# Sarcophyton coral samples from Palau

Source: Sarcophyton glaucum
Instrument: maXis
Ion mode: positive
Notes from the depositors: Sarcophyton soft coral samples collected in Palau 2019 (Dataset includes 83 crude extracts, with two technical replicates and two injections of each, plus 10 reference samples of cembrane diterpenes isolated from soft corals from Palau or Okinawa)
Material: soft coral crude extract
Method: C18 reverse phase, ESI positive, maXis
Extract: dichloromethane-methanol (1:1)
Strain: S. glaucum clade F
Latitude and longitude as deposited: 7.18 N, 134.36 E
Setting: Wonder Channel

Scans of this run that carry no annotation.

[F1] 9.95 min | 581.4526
- (581.4504,100)
- (325.2024,98)
- (579.4375,66)
- (326.2053,28)
- (323.1864,18)
- (327.2179,16)
- (351.1835,14)
- (282.2675,9)
- (353.1998,8)
- (121.0703,7)
- (147.0921,6)
- (107.0524,6)
- (267.1945,5)
- (145.0768,5)
- (352.1846,5)
- (175.1229,4)
- (197.1106,4)
- (171.0907,4)

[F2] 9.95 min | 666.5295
- (147.9870,100)
- (163.0864,72)
- (287.1852,64)
- (219.1194,63)
- (247.1161,62)
- (542.4868,60)
- (315.1828,56)
- (560.4959,56)
- (540.4692,44)
- (347.2076,44)
- (602.5076,39)
- (558.4855,37)
- (438.2939,34)
- (163.0534,28)
- (603.4632,27)
- (220.1225,27)
- (543.4922,26)
- (251.1491,25)

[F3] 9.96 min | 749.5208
- (749.5208,100)
- (497.3047,18)
- (184.0517,9)
- (493.2751,8)
- (498.3077,5)
- (313.2618,3)
- (494.2774,3)
- (581.4588,2)
- (185.0558,1)
- (499.3101,1)
- (239.2203,1)
- (325.2016,1)
- (746.5798,1)
- (747.5260,1)
- (95.0524,1)
- (475.3272,1)
- (582.4601,1)
- (361.2701,1)

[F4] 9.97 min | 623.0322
- (623.0309,100)
- (540.0027,69)
- (477.9847,30)
- (558.0142,28)
- (475.9893,17)
- (393.9619,16)
- (455.9834,15)
- (415.9666,9)
- (413.9700,9)
- (331.9424,9)
- (541.0065,8)
- (351.9509,7)
- (620.4680,4)
- (353.9471,4)
- (457.9785,4)
- (289.9309,4)
- (533.3431,3)

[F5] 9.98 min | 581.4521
- (325.2018,100)
- (581.4527,63)
- (579.4352,39)
- (326.2068,20)
- (323.1866,16)
- (327.2165,7)
- (267.1950,6)
- (145.0767,5)
- (578.4244,4)
- (324.1883,4)
- (121.0708,4)
- (211.1311,3)
- (159.0923,3)
- (353.2006,3)
- (173.1080,3)
- (147.0914,3)
- (149.1063,3)
- (109.0687,3)

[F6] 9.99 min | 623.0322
- (623.0316,100)
- (540.0030,83)
- (477.9853,33)
- (558.0148,29)
- (393.9631,21)
- (475.9895,20)
- (455.9815,16)
- (413.9713,13)
- (415.9645,13)
- (331.9418,11)
- (541.0069,10)
- (620.4654,9)
- (351.9495,7)
- (621.4670,7)
- (289.9292,6)
- (353.9471,5)
- (478.9822,5)
- (556.4711,5)

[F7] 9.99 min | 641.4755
- (641.4746,100)
- (385.2258,24)
- (581.4524,16)
- (639.4568,14)
- (352.3108,14)
- (520.5069,13)
- (518.4888,11)
- (502.4943,10)
- (325.2041,10)
- (500.4805,10)
- (638.4468,9)
- (264.2520,9)
- (382.1993,8)
- (280.2505,7)
- (386.2315,7)
- (262.2379,7)
- (381.1953,6)
- (383.2074,6)

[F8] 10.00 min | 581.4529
- (581.4510,100)
- (325.2025,66)
- (579.4365,39)
- (323.1875,33)
- (327.2162,20)
- (326.2055,16)
- (353.1995,8)
- (578.4274,7)
- (324.1887,5)
- (328.2186,5)
- (187.1253,4)
- (213.1426,3)
- (147.0933,3)
- (173.1082,3)
- (329.1938,3)
- (159.0948,3)
- (133.0748,3)
- (121.0703,3)

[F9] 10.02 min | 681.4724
- (681.4713,100)
- (397.1913,68)
- (337.1668,50)
- (612.4948,18)
- (398.1956,18)
- (621.4471,18)
- (338.1701,13)
- (613.4996,9)
- (622.4537,8)
- (399.1970,3)
- (353.1968,3)
- (293.1759,3)
- (454.2878,3)
- (679.4960,3)
- (614.5054,3)
- (339.1750,2)
- (175.0882,2)
- (678.5103,2)

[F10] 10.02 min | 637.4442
- (381.1958,100)
- (637.4447,69)
- (382.1984,25)
- (321.1709,20)
- (383.2023,5)
- (322.1741,4)
- (577.4225,3)

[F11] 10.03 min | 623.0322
- (623.0311,100)
- (540.0037,81)
- (477.9854,31)
- (558.0148,24)
- (475.9890,18)
- (455.9830,15)
- (393.9620,14)
- (367.1786,13)
- (323.1877,10)
- (413.9702,10)
- (541.0084,9)
- (415.9647,8)
- (331.9437,7)
- (369.1958,6)
- (351.9488,6)
- (457.9774,5)
- (289.9270,5)
- (269.9229,4)

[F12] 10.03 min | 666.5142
- (666.5114,100)
- (438.2953,33)
- (602.5114,26)
- (612.4955,20)
- (347.2113,20)
- (374.2954,15)
- (603.4633,14)
- (183.0795,13)
- (611.4695,12)
- (603.5175,12)
- (365.2224,12)
- (355.2155,11)
- (560.5003,10)
- (319.1796,9)
- (147.9880,9)
- (663.4632,7)
- (439.3000,7)
- (604.4631,7)

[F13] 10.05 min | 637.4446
- (381.1950,100)
- (637.4434,68)
- (382.1990,23)
- (321.1709,21)
- (577.4200,7)
- (383.2064,5)
- (635.4351,5)
- (322.1754,4)
- (575.4061,4)
- (578.4249,3)
- (576.4070,2)
- (579.4392,2)
- (379.1766,2)

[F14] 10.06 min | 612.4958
- (612.4957,100)
- (609.4474,3)
- (610.4509,3)
- (355.2143,2)
- (357.2308,2)
- (359.2130,2)
- (357.1949,1)
- (133.0720,1)
- (109.0690,1)
- (189.1476,1)
- (155.0611,1)
- (358.2361,1)
- (353.1955,1)
- (91.0215,1)
- (331.1930,1)
- (610.5038,1)
- (119.0550,1)
- (149.1056,1)

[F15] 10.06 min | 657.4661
- (657.4691,100)
- (353.1992,24)
- (354.2018,5)
- (655.4666,5)
- (401.2228,2)
- (597.4534,2)
- (253.1798,1)
- (654.4641,1)
- (355.2086,1)
- (197.1113,1)
- (107.0536,1)
- (299.1889,1)
- (654.5658,1)
- (327.2193,1)
- (147.0917,1)
- (159.0932,1)
- (131.0565,1)
- (595.4277,1)

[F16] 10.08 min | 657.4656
- (657.4700,100)
- (353.1994,12)
- (655.4845,5)
- (354.2039,4)
- (401.2218,2)
- (597.4476,2)
- (355.2087,2)
- (399.2041,2)
- (299.1865,1)
- (654.4716,1)
- (253.1784,1)
- (595.4339,1)
- (403.2336,1)
- (598.4539,1)
- (654.5588,1)
- (399.2432,1)
- (341.2022,1)
- (369.1922,1)

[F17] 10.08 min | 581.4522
- (325.2020,100)
- (581.4479,85)
- (353.1989,44)
- (579.4390,41)
- (323.1848,24)
- (327.2169,21)
- (326.2052,18)
- (323.1530,13)
- (354.2020,9)
- (324.1863,6)
- (253.1801,5)
- (183.0932,5)
- (578.4185,4)
- (299.1860,4)
- (159.0934,4)
- (95.0536,3)
- (119.0567,3)
- (121.0710,3)

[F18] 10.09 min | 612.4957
- (612.4971,100)
- (609.4554,48)
- (355.2154,43)
- (357.1947,20)
- (353.2021,20)
- (357.2260,18)
- (555.4371,17)
- (359.2151,17)
- (609.6807,14)
- (610.4567,13)
- (553.4284,11)
- (201.1456,9)
- (355.1769,9)
- (610.5607,8)
- (356.2119,7)
- (569.4122,7)
- (84.9944,7)
- (325.1992,6)

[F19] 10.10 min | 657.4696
- (657.4705,100)
- (655.4800,8)
- (353.1981,5)
- (401.2229,4)
- (399.2067,2)
- (595.4297,2)
- (655.5624,2)
- (597.4435,2)
- (598.4510,2)
- (654.4633,2)
- (403.2374,2)
- (654.5656,1)
- (654.5079,1)
- (341.2011,1)
- (147.0900,1)
- (355.2261,1)
- (532.5075,1)
- (596.4345,1)

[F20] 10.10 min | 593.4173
- (337.1668,100)
- (338.1691,25)
- (593.4199,17)
- (339.1809,9)
- (590.4771,8)
- (341.1980,5)
- (591.4279,5)
- (591.4821,4)
- (280.2494,3)
- (257.2081,3)
- (339.2193,2)

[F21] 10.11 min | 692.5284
- (692.5278,100)
- (438.2954,32)
- (628.5282,32)
- (374.2947,16)
- (629.5283,14)
- (690.5059,9)
- (689.5012,8)
- (439.3033,6)
- (375.2935,5)
- (440.2937,3)
- (367.1778,3)
- (630.5387,2)
- (626.5253,2)
- (434.2604,2)
- (559.4106,2)
- (631.5048,2)
- (677.5035,2)
- (123.0861,2)

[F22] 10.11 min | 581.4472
- (325.2027,100)
- (581.4515,97)
- (353.1997,60)
- (579.4376,58)
- (323.1866,56)
- (326.2039,25)
- (327.2162,23)
- (354.2007,16)
- (324.1899,10)
- (197.1101,7)
- (578.4376,7)
- (105.0374,5)
- (109.0704,5)
- (145.0744,5)
- (107.0541,5)
- (133.0737,5)
- (211.1272,5)
- (171.0916,4)

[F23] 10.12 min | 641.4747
- (641.4760,100)
- (385.2260,44)
- (357.2301,22)
- (581.4526,21)
- (639.4604,20)
- (386.2282,12)
- (382.1978,11)
- (357.1947,9)
- (638.4516,8)
- (582.4544,8)
- (381.1938,8)
- (341.2346,7)
- (325.1981,7)
- (638.5366,7)
- (383.2077,7)
- (500.4821,7)
- (502.4959,6)
- (387.2372,6)

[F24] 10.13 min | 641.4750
- (641.4759,100)
- (385.2272,49)
- (581.4515,30)
- (639.4587,29)
- (357.2303,28)
- (382.1994,20)
- (383.2109,18)
- (381.1964,14)
- (386.2313,13)
- (357.1969,12)
- (638.5319,11)
- (638.4549,11)
- (583.4695,10)
- (325.2049,10)
- (500.4760,10)
- (264.2519,9)
- (582.4532,8)
- (341.2324,8)

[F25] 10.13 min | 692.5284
- (692.5284,100)
- (438.2943,30)
- (628.5279,27)
- (629.5317,16)
- (374.2950,15)
- (690.5075,12)
- (689.4974,11)
- (439.2995,7)
- (434.2612,5)
- (630.5347,5)
- (375.2952,5)
- (323.1879,5)
- (145.0751,3)
- (626.5126,3)
- (631.5469,3)
- (370.2570,3)
- (190.8798,3)
- (559.4097,3)

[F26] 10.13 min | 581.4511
- (581.4514,100)
- (579.4368,89)
- (325.2017,60)
- (323.1871,46)
- (327.2180,23)
- (324.1898,16)
- (326.2056,14)
- (353.1997,9)
- (159.0923,7)
- (578.4281,7)
- (133.0750,4)
- (107.0544,4)
- (578.5058,4)
- (135.0885,4)
- (121.0721,3)
- (119.0555,3)
- (157.0770,3)
- (163.1250,3)

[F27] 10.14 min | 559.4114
- (559.4175,100)
- (557.4487,92)
- (301.2019,27)
- (282.2660,27)
- (556.4396,19)
- (538.5132,17)
- (300.2809,17)
- (301.1649,17)
- (305.2328,12)
- (307.1918,12)
- (303.1796,11)
- (159.0929,11)
- (256.2473,10)
- (147.0904,10)
- (264.2529,10)
- (303.2168,9)
- (145.0767,9)
- (539.5176,9)

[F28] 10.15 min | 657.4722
- (657.4712,100)
- (401.2233,22)
- (655.4875,10)
- (402.2253,6)
- (597.4493,6)
- (341.1978,4)
- (370.1964,4)
- (654.4908,3)
- (598.4533,3)
- (654.5699,2)
- (369.1920,2)
- (403.2348,2)
- (253.1824,1)
- (595.4595,1)
- (636.4747,1)
- (399.2435,1)
- (400.2439,1)
- (371.1986,1)

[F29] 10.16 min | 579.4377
- (579.4371,100)
- (325.2022,78)
- (323.1867,67)
- (577.4169,19)
- (324.1911,16)
- (326.2056,14)
- (576.4969,11)
- (577.4974,11)
- (327.2191,6)
- (353.2005,5)
- (159.0909,5)
- (576.3868,5)
- (307.1900,4)
- (133.0742,4)
- (119.0545,4)
- (157.0764,4)
- (321.1706,4)
- (145.0733,3)

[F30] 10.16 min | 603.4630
- (601.4794,100)
- (347.2116,59)
- (315.1839,36)
- (147.0908,33)
- (345.2308,28)
- (600.4680,26)
- (161.1076,17)
- (348.2152,13)
- (353.2000,12)
- (227.1600,9)
- (221.0982,8)
- (119.0552,7)
- (107.0538,7)
- (316.1869,7)
- (133.0722,6)
- (346.2340,6)
- (283.1557,6)
- (255.1580,5)

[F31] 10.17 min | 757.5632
- (757.5626,100)
- (471.3271,33)
- (754.5699,31)
- (755.5803,26)
- (161.1083,9)
- (374.2917,7)
- (630.5406,7)
- (184.0491,7)
- (383.3584,7)
- (469.3087,6)
- (498.3185,6)
- (472.3297,6)
- (755.4920,6)
- (692.5288,4)
- (159.0948,4)
- (133.0733,3)
- (387.2482,3)
- (687.4813,3)

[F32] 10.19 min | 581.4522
- (325.2023,100)
- (581.4528,46)
- (326.2058,20)
- (579.4373,19)
- (323.1877,9)
- (327.2146,7)
- (307.1898,6)
- (324.1921,3)
- (308.1922,2)
- (133.0731,2)
- (578.4322,2)

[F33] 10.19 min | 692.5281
- (692.5277,100)
- (438.2969,32)
- (628.5285,28)
- (374.2939,15)
- (629.5319,14)
- (689.5301,10)
- (439.3006,8)
- (690.5329,6)
- (630.5377,3)
- (375.2978,3)
- (440.2979,2)
- (152.0423,2)
- (376.3103,2)
- (558.4857,1)
- (631.5339,1)
- (612.5347,1)
- (358.2984,1)
- (557.4888,1)

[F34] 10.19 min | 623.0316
- (623.0311,100)
- (540.0037,84)
- (369.1948,44)
- (477.9858,32)
- (558.0143,28)
- (393.9631,17)
- (455.9823,17)
- (475.9897,16)
- (541.0074,9)
- (331.9427,9)
- (415.9654,8)
- (413.9728,8)
- (621.4489,8)
- (370.1976,7)
- (620.4871,6)
- (339.1814,6)
- (351.9510,6)
- (563.4411,6)

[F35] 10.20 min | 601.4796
- (601.4795,100)
- (599.4628,42)
- (345.2303,33)
- (343.2145,14)
- (598.4522,8)
- (346.2323,7)
- (347.2132,4)
- (344.2173,4)
- (539.4424,4)
- (147.0899,4)
- (145.0755,2)
- (323.1867,2)
- (315.1821,2)
- (107.0539,2)
- (211.1296,2)
- (109.0702,2)
- (267.1984,2)
- (173.1093,2)

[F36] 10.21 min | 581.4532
- (325.2025,100)
- (581.4524,52)
- (579.4378,28)
- (326.2058,25)
- (323.1857,9)
- (327.2160,8)
- (307.1905,7)
- (159.0911,3)
- (578.4260,3)
- (147.0896,3)
- (121.0716,2)
- (133.0742,2)
- (175.1246,2)

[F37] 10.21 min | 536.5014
- (262.2375,100)
- (263.2408,21)
- (280.2487,18)
- (250.2367,8)
- (281.2517,4)
- (256.2475,3)
- (518.4909,3)
- (264.2453,2)

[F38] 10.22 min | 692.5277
- (558.4863,100)
- (692.5264,79)
- (689.5271,55)
- (559.4877,38)
- (628.5271,29)
- (690.5340,28)
- (438.2996,26)
- (374.2938,15)
- (439.2953,9)
- (629.5330,8)
- (147.0880,4)
- (560.4874,4)
- (375.3099,4)
- (625.4800,4)
- (630.5483,4)
- (437.2949,4)
- (269.1662,3)
- (101.0403,3)

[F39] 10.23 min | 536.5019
- (262.2375,100)
- (263.2408,22)
- (280.2493,18)
- (250.2365,8)
- (281.2525,4)
- (256.2476,4)
- (94.0317,3)
- (518.4898,2)
- (264.2445,2)

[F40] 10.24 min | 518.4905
- (262.2374,100)
- (263.2405,19)
- (280.2491,18)
- (250.2367,7)
- (94.0313,5)
- (256.2478,4)
- (281.2532,4)
- (251.2440,3)

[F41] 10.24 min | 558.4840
- (558.4830,100)
- (555.4363,8)
- (556.4417,6)
- (301.2001,3)
- (303.1808,2)
- (302.2713,1)
- (303.2160,1)
- (301.1649,1)
- (133.0757,1)
- (300.1863,1)
- (537.5028,1)
- (199.1274,1)
- (163.0877,1)
- (175.1234,1)
- (299.1865,1)
- (556.5116,1)
- (201.1418,1)
- (173.1087,1)

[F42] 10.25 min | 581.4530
- (579.4379,100)
- (581.4519,70)
- (325.2037,36)
- (323.1872,36)
- (327.2184,15)
- (578.4282,9)
- (324.1909,9)
- (326.2072,9)
- (262.2371,7)
- (161.1081,4)
- (135.0871,4)
- (329.2307,4)
- (157.0753,3)
- (159.0934,3)
- (107.0538,3)
- (263.2377,3)
- (565.4260,3)
- (328.2211,3)

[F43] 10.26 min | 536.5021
- (262.2374,100)
- (263.2413,22)
- (280.2493,17)
- (250.2366,7)
- (94.0312,4)
- (256.2477,3)
- (282.2636,3)
- (281.2560,3)
- (518.4875,3)
- (264.2455,3)

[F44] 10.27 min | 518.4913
- (262.2384,100)
- (280.2520,31)
- (263.2395,31)
- (250.2418,8)
- (261.1706,7)
- (256.2514,7)
- (264.2480,7)
- (515.3514,7)
- (281.2526,6)
- (123.0877,5)
- (515.4476,5)
- (515.4062,5)
- (266.2320,5)
- (518.4934,4)
- (516.3574,4)
- (94.0391,4)
- (83.0490,4)
- (109.0661,4)

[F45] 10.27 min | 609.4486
- (609.4491,100)
- (353.1976,86)
- (355.2152,59)
- (607.4309,56)
- (354.2026,30)
- (351.1821,23)
- (356.2169,13)
- (323.1862,8)
- (185.1101,8)
- (145.0743,7)
- (159.0920,7)
- (351.2437,6)
- (352.1854,6)
- (161.1081,6)
- (606.4890,5)
- (225.1447,5)
- (325.1991,5)
- (357.2335,5)

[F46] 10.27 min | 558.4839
- (558.4777,100)
- (555.4374,52)
- (301.2018,46)
- (556.4400,38)
- (303.2147,24)
- (299.1852,14)
- (305.2386,13)
- (107.0526,10)
- (173.1097,9)
- (304.2193,9)
- (133.0733,8)
- (302.2057,7)
- (303.1726,7)
- (177.1063,7)
- (159.0894,7)
- (302.2667,7)
- (321.2043,6)
- (109.0686,6)

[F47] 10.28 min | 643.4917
- (643.4899,100)
- (641.4752,36)
- (359.2100,17)
- (520.5030,10)
- (385.2255,9)
- (640.4634,7)
- (583.4659,6)
- (581.4567,5)
- (360.2142,5)
- (264.2511,5)
- (502.4915,5)
- (500.4774,4)
- (387.2413,4)
- (518.4890,3)
- (521.5138,3)
- (323.1849,3)
- (325.1990,2)
- (280.2467,2)

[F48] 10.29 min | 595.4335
- (595.4326,100)
- (341.1976,13)
- (339.1841,10)
- (337.1647,3)
- (593.4229,3)
- (342.2025,3)
- (343.2102,2)
- (340.1866,2)
- (353.1997,1)
- (537.4256,1)
- (338.1719,1)
- (592.4393,1)
- (325.2012,1)
- (133.0744,1)
- (310.2124,1)
- (135.0885,1)
- (592.6714,1)
- (593.6846,1)

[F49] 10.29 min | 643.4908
- (643.4899,100)
- (641.4760,37)
- (359.2105,17)
- (520.5054,9)
- (583.4681,8)
- (385.2274,7)
- (264.2537,6)
- (502.4938,6)
- (640.4916,5)
- (640.4648,5)
- (581.4543,4)
- (325.2015,4)
- (360.2103,3)
- (582.4556,3)
- (262.2373,3)
- (500.4824,3)
- (518.4895,3)
- (584.4669,3)

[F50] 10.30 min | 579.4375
- (579.4368,100)
- (323.1853,47)
- (577.4254,36)
- (325.2003,17)
- (321.1688,16)
- (324.1906,15)
- (327.2188,6)
- (322.1722,5)
- (283.1928,4)
- (576.4335,4)
- (109.0693,3)
- (576.4763,3)
- (296.3173,3)
- (326.2047,3)
- (183.0938,2)
- (171.0928,2)
- (121.0723,2)
- (159.0897,2)

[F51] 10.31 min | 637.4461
- (381.1961,100)
- (637.4424,44)
- (635.4777,44)
- (581.4518,29)
- (579.4369,26)
- (325.2036,25)
- (634.4996,23)
- (382.1994,20)
- (385.2256,20)
- (301.2011,20)
- (383.2087,19)
- (355.2154,11)
- (95.0521,11)
- (385.2629,10)
- (133.0744,10)
- (577.4166,10)
- (343.2155,9)
- (635.1337,9)

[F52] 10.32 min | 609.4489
- (609.4477,100)
- (607.4332,77)
- (353.1994,57)
- (355.2136,26)
- (351.1832,20)
- (354.2024,14)
- (352.1859,6)
- (225.1443,4)
- (119.0556,4)
- (325.2021,4)
- (109.0709,4)
- (145.0769,3)
- (356.2166,3)
- (197.1123,3)
- (121.0715,3)
- (159.0949,3)
- (253.1751,3)
- (351.2423,3)

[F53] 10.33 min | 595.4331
- (595.4344,100)
- (341.1987,85)
- (353.1991,27)
- (593.4513,25)
- (342.2041,17)
- (337.1674,14)
- (339.1828,13)
- (339.2173,6)
- (337.2071,6)
- (205.1026,5)
- (343.2143,5)
- (325.1988,5)
- (147.0913,5)
- (537.4249,5)
- (309.2048,4)
- (592.6733,4)
- (109.0308,4)
- (338.1747,4)

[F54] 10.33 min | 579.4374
- (579.4383,100)
- (323.1866,48)
- (325.2032,45)
- (577.4233,34)
- (324.1903,13)
- (327.2180,12)
- (321.1722,10)
- (576.4858,7)
- (326.2046,6)
- (135.0890,5)
- (159.0924,3)
- (109.0706,3)
- (107.0545,3)
- (93.0360,3)
- (173.1120,3)
- (328.2219,3)
- (325.1578,3)
- (123.0906,2)

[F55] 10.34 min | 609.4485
- (609.4483,100)
- (353.1988,68)
- (607.4360,30)
- (354.2039,18)
- (351.1832,9)
- (355.2128,8)
- (225.1471,5)
- (147.0899,5)
- (253.1786,5)
- (119.0548,4)
- (107.0537,4)
- (133.0735,3)
- (197.1107,3)
- (157.0760,3)
- (185.1097,3)
- (352.1848,3)
- (325.2029,3)
- (183.0944,3)

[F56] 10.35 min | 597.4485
- (597.4481,100)
- (595.4355,72)
- (341.1981,63)
- (353.2004,35)
- (343.2116,14)
- (354.2011,13)
- (339.1828,10)
- (342.2017,10)
- (309.2068,8)
- (539.4285,6)
- (594.4559,5)
- (594.4193,5)
- (345.2334,5)
- (344.2178,4)
- (159.0912,4)
- (205.1031,3)
- (211.1293,3)
- (283.1936,3)

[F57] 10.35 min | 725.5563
- (725.5559,100)
- (469.3101,34)
- (470.3111,10)
- (593.5080,4)
- (685.4352,3)
- (723.5525,2)
- (337.2623,2)
- (371.2121,1)
- (471.3138,1)
- (338.2648,1)
- (686.4487,1)
- (661.5380,1)
- (594.5157,1)
- (663.5350,1)
- (722.5601,1)
- (423.3067,1)
- (662.5443,1)
- (201.1430,1)

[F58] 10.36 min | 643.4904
- (643.4924,100)
- (641.5082,58)
- (583.4723,17)
- (385.2249,13)
- (385.2624,9)
- (387.2429,9)
- (584.4760,8)
- (640.4952,8)
- (640.4583,8)
- (327.2165,7)
- (502.4899,7)
- (581.4554,7)
- (264.2547,6)
- (501.4859,5)
- (500.4792,5)
- (582.4573,5)
- (262.2393,5)
- (359.2134,5)

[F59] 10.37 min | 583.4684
- (583.4683,100)
- (581.4512,26)
- (329.2340,18)
- (327.2197,17)
- (325.2021,16)
- (580.4424,9)
- (328.2220,5)
- (326.2085,3)
- (330.2367,3)
- (324.1898,3)
- (580.6390,2)
- (323.1858,2)
- (329.1950,2)
- (189.1414,2)
- (159.0922,2)
- (299.1913,1)
- (95.0515,1)
- (331.1794,1)

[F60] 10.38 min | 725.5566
- (725.5557,100)
- (469.3102,35)
- (470.3113,8)
- (723.5651,3)
- (422.2985,3)
- (723.5256,2)
- (722.5797,2)
- (685.4361,2)
- (593.5032,2)
- (337.2591,2)
- (662.5451,1)
- (594.5155,1)
- (358.2973,1)
- (659.5748,1)
- (665.4844,1)
- (235.1160,1)
- (165.0677,1)
- (471.3113,1)

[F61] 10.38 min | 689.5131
- (689.5135,100)
- (433.2652,21)
- (687.5129,7)
- (686.5157,7)
- (434.2708,6)
- (687.5568,5)
- (605.4525,5)
- (436.2798,3)
- (606.4518,3)
- (628.5195,3)
- (686.4462,2)
- (627.4945,2)
- (369.3452,2)
- (435.2728,2)
- (327.2198,2)
- (173.1089,1)
- (279.1041,1)
- (349.2131,1)

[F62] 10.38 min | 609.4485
- (609.4477,100)
- (607.4334,60)
- (351.1828,49)
- (353.1993,30)
- (355.2138,18)
- (357.2292,14)
- (352.1852,11)
- (354.2022,9)
- (325.2015,8)
- (171.0937,6)
- (105.0374,6)
- (267.1723,5)
- (161.1087,5)
- (592.6080,4)
- (327.2173,4)
- (139.0863,4)
- (123.0882,4)
- (133.0739,4)

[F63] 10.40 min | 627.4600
- (371.2104,100)
- (627.4597,26)
- (372.2138,26)
- (373.2218,7)
- (625.4802,6)
- (624.0372,4)
- (369.2296,2)
- (567.4695,2)

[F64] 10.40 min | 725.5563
- (725.5558,100)
- (469.3088,37)
- (470.3116,11)
- (593.5061,3)
- (471.3115,3)
- (337.2599,2)
- (723.5753,2)
- (416.3148,2)
- (722.4996,2)
- (685.4324,2)
- (361.2609,2)
- (662.5377,2)
- (352.3077,2)
- (722.5503,1)
- (420.2412,1)
- (683.5364,1)
- (594.5078,1)
- (422.2957,1)

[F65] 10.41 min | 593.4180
- (593.4205,100)
- (337.1642,39)
- (591.4526,23)
- (341.1989,19)
- (339.1785,18)
- (339.2200,14)
- (325.1998,13)
- (353.2035,11)
- (309.2090,11)
- (590.4577,9)
- (323.1889,8)
- (147.0893,6)
- (205.1378,6)
- (338.1679,5)
- (354.2120,5)
- (121.0684,5)
- (276.2589,5)
- (355.1780,4)

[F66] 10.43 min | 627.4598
- (371.2105,100)
- (372.2138,25)
- (627.4615,20)
- (625.4777,6)
- (373.2215,5)
- (624.4647,2)

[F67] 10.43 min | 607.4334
- (351.1829,100)
- (607.4332,90)
- (353.1980,26)
- (352.1866,25)
- (604.5002,11)
- (181.0792,10)
- (147.0904,8)
- (209.1128,7)
- (251.1635,6)
- (355.2159,6)
- (133.0723,6)
- (157.0763,6)
- (195.0955,6)
- (297.1719,4)
- (605.4593,4)
- (279.1590,4)
- (105.0380,4)
- (269.1730,4)

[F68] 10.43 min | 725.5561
- (725.5558,100)
- (469.3094,34)
- (470.3122,9)
- (593.5161,2)
- (471.3086,2)
- (685.4381,2)
- (686.4404,1)
- (723.5446,1)
- (722.5496,1)
- (352.3143,1)
- (416.3136,1)
- (337.2584,1)
- (165.0672,1)
- (422.2975,1)
- (594.5103,1)

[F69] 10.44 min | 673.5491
- (673.5412,100)
- (671.4879,59)
- (417.3025,11)
- (418.3058,6)
- (670.5212,3)
- (415.2399,3)
- (645.5366,2)
- (355.2174,2)
- (381.3454,2)
- (135.0900,2)
- (351.1803,2)
- (419.3043,2)
- (607.4340,2)
- (161.1071,1)
- (609.4536,1)
- (375.2478,1)
- (310.2640,1)
- (611.4769,1)

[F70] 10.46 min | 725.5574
- (725.5566,100)
- (469.3083,39)
- (470.3136,11)
- (337.2583,3)
- (593.5073,3)
- (723.5363,2)
- (471.3142,2)
- (722.6007,2)
- (722.5465,1)
- (723.4850,1)
- (104.0745,1)
- (667.4919,1)
- (663.4594,1)
- (352.3153,1)
- (685.4368,1)

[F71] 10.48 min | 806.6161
- (806.6155,100)
- (803.6187,1)
- (804.6006,1)

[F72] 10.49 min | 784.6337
- (276.2539,100)
- (586.5544,34)
- (277.2577,26)
- (604.5658,19)
- (259.2261,19)
- (328.3107,19)
- (424.3716,18)
- (587.5590,17)
- (766.6204,13)
- (294.2653,12)
- (588.5651,9)
- (605.5704,9)
- (767.6224,7)
- (394.3581,5)
- (260.2294,5)
- (329.3127,5)
- (425.3745,5)
- (406.3616,4)

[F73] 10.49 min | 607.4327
- (353.1992,100)
- (351.1830,50)
- (607.4347,37)
- (604.4965,19)
- (354.2036,17)
- (325.2039,11)
- (352.1868,9)
- (605.4533,9)
- (355.2109,9)
- (605.5049,6)
- (347.2471,6)
- (299.1877,6)
- (145.0755,5)
- (133.0725,5)
- (323.1883,5)
- (253.1798,5)
- (211.1277,4)
- (181.0779,4)

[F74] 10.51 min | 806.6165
- (806.6160,100)
- (496.3195,1)
- (803.6149,1)
